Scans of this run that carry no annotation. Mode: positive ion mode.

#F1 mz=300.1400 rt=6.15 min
283.1724 | 1000
282.0850 | 504
259.0338 | 375
258.0544 | 246
251.9511 | 171
240.0448 | 164
242.0375 | 159
214.9981 | 126
216.1515 | 123
199.2447 | 110
254.2384 | 110
242.8971 | 103
97.1207 | 99
221.0984 | 92

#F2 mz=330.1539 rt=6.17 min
312.0282 | 1000
312.9598 | 833
270.2325 | 629
268.3270 | 601
269.2994 | 410
145.1339 | 406
272.0782 | 361
253.9850 | 334
186.1075 | 271
248.0786 | 268
251.9881 | 263
285.1662 | 259
246.0999 | 234
286.9747 | 219

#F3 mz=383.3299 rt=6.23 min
383.3304 | 1000
365.3335 | 427
322.9925 | 110
366.3313 | 91
157.1232 | 71
271.2140 | 69
247.2767 | 61
325.0197 | 53
253.2107 | 45
301.1912 | 44
341.1692 | 41
163.1353 | 36
257.2610 | 32
255.1322 | 30

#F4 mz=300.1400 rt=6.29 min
282.1596 | 1000
277.0052 | 794
240.0567 | 653
216.9685 | 564
258.0432 | 532
243.2578 | 518
258.9317 | 504
265.1864 | 421
257.1395 | 335
134.9985 | 277
125.1035 | 247
95.0912 | 244
107.8608 | 202
168.0915 | 191

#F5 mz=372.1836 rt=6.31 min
355.3321 | 1000
312.1875 | 585
356.2108 | 522
354.3207 | 518
283.1672 | 274
260.2462 | 251
330.1229 | 228
287.0221 | 208
147.1327 | 199
328.2924 | 187
186.0683 | 176
221.1760 | 173
331.1540 | 170
242.1543 | 141

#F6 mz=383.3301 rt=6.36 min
365.3460 | 1000
366.3136 | 279
163.1946 | 185
247.2631 | 168
157.1208 | 161
323.1171 | 147
324.9645 | 91
213.2035 | 89
323.9382 | 82
253.0995 | 80
257.1900 | 77
337.4124 | 76
301.0332 | 71
295.2247 | 68

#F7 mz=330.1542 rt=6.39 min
330.1512 | 1000
268.2854 | 424
186.0844 | 340
269.2983 | 184
270.2753 | 168
313.1071 | 157
312.0835 | 157
187.1371 | 86
272.9135 | 83
299.9128 | 78
247.9165 | 77
244.9122 | 71
254.2601 | 56
302.1948 | 50

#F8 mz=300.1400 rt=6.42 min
282.1882 | 1000
283.2501 | 879
239.9969 | 729
258.9188 | 545
241.0847 | 505
285.2729 | 421
123.0282 | 265
200.1262 | 202
156.1626 | 197
237.1544 | 194
171.2014 | 191
124.1268 | 174
137.0665 | 165
182.1080 | 159

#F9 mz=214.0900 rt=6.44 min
196.0154 | 1000
197.1269 | 686
178.0876 | 316
173.1221 | 293
158.0972 | 189
157.1751 | 154
154.0226 | 131
169.9116 | 86
126.1395 | 51
195.0558 | 43

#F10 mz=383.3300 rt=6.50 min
365.2395 | 1000
366.3225 | 241
163.1552 | 203
322.9888 | 202
247.2269 | 156
157.1714 | 110
309.1901 | 106
173.1668 | 75
253.1686 | 66
271.3397 | 65
323.8904 | 62
325.0499 | 60
177.2305 | 59
225.1555 | 59

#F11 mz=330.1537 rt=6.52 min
186.0978 | 1000
313.2267 | 699
312.2646 | 647
269.3241 | 443
270.2268 | 404
271.1194 | 233
187.1924 | 212
258.0114 | 181
288.3415 | 165
272.1996 | 157
229.1494 | 153
245.0701 | 151
253.0046 | 136
257.1068 | 133

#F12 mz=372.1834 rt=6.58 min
372.1822 | 1000
355.2289 | 173
354.3771 | 161
311.9760 | 120
263.0580 | 69
313.0414 | 58
269.3274 | 49
259.2188 | 45
158.0438 | 43
186.0524 | 43
287.0194 | 41
328.8619 | 39
314.0654 | 37
240.8323 | 37

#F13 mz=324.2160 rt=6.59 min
268.1696 | 1000
212.1066 | 564
127.0436 | 237
137.8306 | 200
211.8390 | 180
109.0300 | 174

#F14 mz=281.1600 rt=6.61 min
104.9919 | 1000
281.1565 | 139
164.9202 | 135
150.0264 | 129
151.0284 | 98
254.9476 | 71
149.0230 | 61
263.2336 | 59
109.1011 | 52
220.9691 | 47
95.0850 | 42
263.1979 | 37
135.1182 | 35
233.1110 | 32

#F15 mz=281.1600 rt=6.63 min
207.0535 | 1000
263.0956 | 920
206.0933 | 380
205.1129 | 291
245.2226 | 266
105.0853 | 250
150.9848 | 202
222.7455 | 154
221.0324 | 139
150.0627 | 111
235.1591 | 104
149.0807 | 97
264.1703 | 93
181.1730 | 68

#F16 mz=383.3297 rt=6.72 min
365.2444 | 1000
323.1822 | 209
366.2421 | 188
163.1670 | 188
157.1882 | 178
355.3829 | 120
247.2845 | 113
257.1213 | 99
225.2573 | 77
271.2786 | 75
239.2324 | 62
193.1844 | 58
341.0233 | 56
301.0402 | 54

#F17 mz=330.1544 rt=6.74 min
312.2568 | 1000
268.2713 | 882
186.1565 | 875
270.2639 | 601
289.0667 | 417
269.3256 | 394
311.2342 | 327
313.2694 | 303
187.1149 | 234
285.9958 | 213
271.9949 | 203
315.1399 | 184
295.0218 | 177
248.0728 | 156

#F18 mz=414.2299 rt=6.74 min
414.2303 | 1000
301.1402 | 59
172.1149 | 16
189.0152 | 15
302.1436 | 13
116.0525 | 11
171.0050 | 7
256.9656 | 5

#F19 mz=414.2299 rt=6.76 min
397.2556 | 1000
301.1711 | 479
396.4699 | 410
354.1004 | 348
395.1776 | 321
263.0569 | 295
357.1364 | 241
406.0585 | 217
405.2891 | 161
372.3859 | 121
302.2159 | 119
328.9548 | 114
257.0888 | 106
378.0865 | 94

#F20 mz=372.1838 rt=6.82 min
355.2583 | 1000
354.2485 | 901
314.1056 | 526
286.9416 | 417
330.8690 | 414
312.9438 | 386
311.8355 | 342
245.1809 | 313
260.1684 | 282
283.1996 | 256
356.1482 | 227
244.1769 | 222
269.1698 | 219
314.9774 | 216

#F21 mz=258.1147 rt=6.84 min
240.0518 | 1000
200.0973 | 402
198.0549 | 395
241.0474 | 288
230.2578 | 235
222.8356 | 202
199.0598 | 168
232.8557 | 125
216.9413 | 104
186.1324 | 91
174.0157 | 90
238.3004 | 88
178.0317 | 88
216.1491 | 76

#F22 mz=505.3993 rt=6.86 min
487.3268 | 1000
446.9950 | 754
445.0359 | 542
496.7423 | 400
488.4500 | 381
445.9070 | 360
420.9149 | 327
460.8181 | 301
462.2194 | 282
175.1101 | 238
469.2357 | 197
174.2155 | 191
422.8943 | 182
385.1769 | 182

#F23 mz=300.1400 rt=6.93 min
258.9416 | 1000
283.3069 | 904
282.3373 | 849
239.9594 | 717
258.0229 | 455
242.1349 | 190
244.2735 | 188
215.0096 | 154
189.1094 | 148
172.0761 | 145
277.2943 | 134
178.0150 | 125
127.0081 | 100
183.0453 | 88

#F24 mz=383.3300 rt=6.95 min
365.3022 | 1000
366.3544 | 264
247.2573 | 150
322.9487 | 104
271.3122 | 99
163.1945 | 97
157.0506 | 81
239.2534 | 71
135.1647 | 63
197.2348 | 58
325.0692 | 53
133.1013 | 51
257.1928 | 48
355.3376 | 47

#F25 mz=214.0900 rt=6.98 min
196.1850 | 1000
173.0084 | 723
158.1310 | 664
168.1778 | 586
139.9462 | 553
88.1048 | 542
157.1883 | 424
149.9696 | 422
197.0669 | 263
97.1176 | 226
177.0627 | 211
99.1336 | 176
112.1300 | 90
155.9121 | 83

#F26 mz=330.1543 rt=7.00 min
185.9862 | 1000
312.1678 | 713
268.2260 | 620
313.2590 | 511
145.1094 | 477
270.1130 | 351
288.7719 | 338
272.1198 | 248
245.1462 | 242
187.0020 | 227
271.0775 | 207
254.0375 | 199
229.2201 | 197
311.2012 | 196

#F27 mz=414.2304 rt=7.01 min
414.2305 | 1000
301.1404 | 62
189.0153 | 16
172.1151 | 14
116.0526 | 12
302.1437 | 9
171.0050 | 8

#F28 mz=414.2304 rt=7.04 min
397.3107 | 1000
301.1490 | 697
263.0141 | 515
396.2700 | 495
353.9263 | 305
356.9997 | 303
355.0526 | 221
302.0309 | 170
328.9084 | 136
303.0211 | 113
372.2088 | 106
377.8170 | 95
379.2824 | 91
171.0463 | 91

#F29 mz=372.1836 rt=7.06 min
355.2218 | 1000
354.3303 | 980
311.7004 | 580
312.9074 | 483
178.1200 | 308
353.3333 | 303
313.8110 | 249
327.2613 | 209
337.3191 | 206
283.3104 | 205
329.9900 | 197
260.3015 | 192
133.1442 | 177
291.2109 | 174

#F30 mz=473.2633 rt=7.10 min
455.2856 | 1000
456.2716 | 692
320.9839 | 573
390.9193 | 498
413.0068 | 435
415.4634 | 391
387.8768 | 225
389.0134 | 199
315.1499 | 154
456.9067 | 146
357.1137 | 141
437.1100 | 141
428.1362 | 125
429.0060 | 124

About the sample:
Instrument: LTQ Velos ETD
Study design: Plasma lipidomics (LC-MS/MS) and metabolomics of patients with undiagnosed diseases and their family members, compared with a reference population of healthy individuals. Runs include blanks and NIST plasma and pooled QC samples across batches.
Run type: blank
Method: LC-MS/MS lipidomics, positive mode
Study: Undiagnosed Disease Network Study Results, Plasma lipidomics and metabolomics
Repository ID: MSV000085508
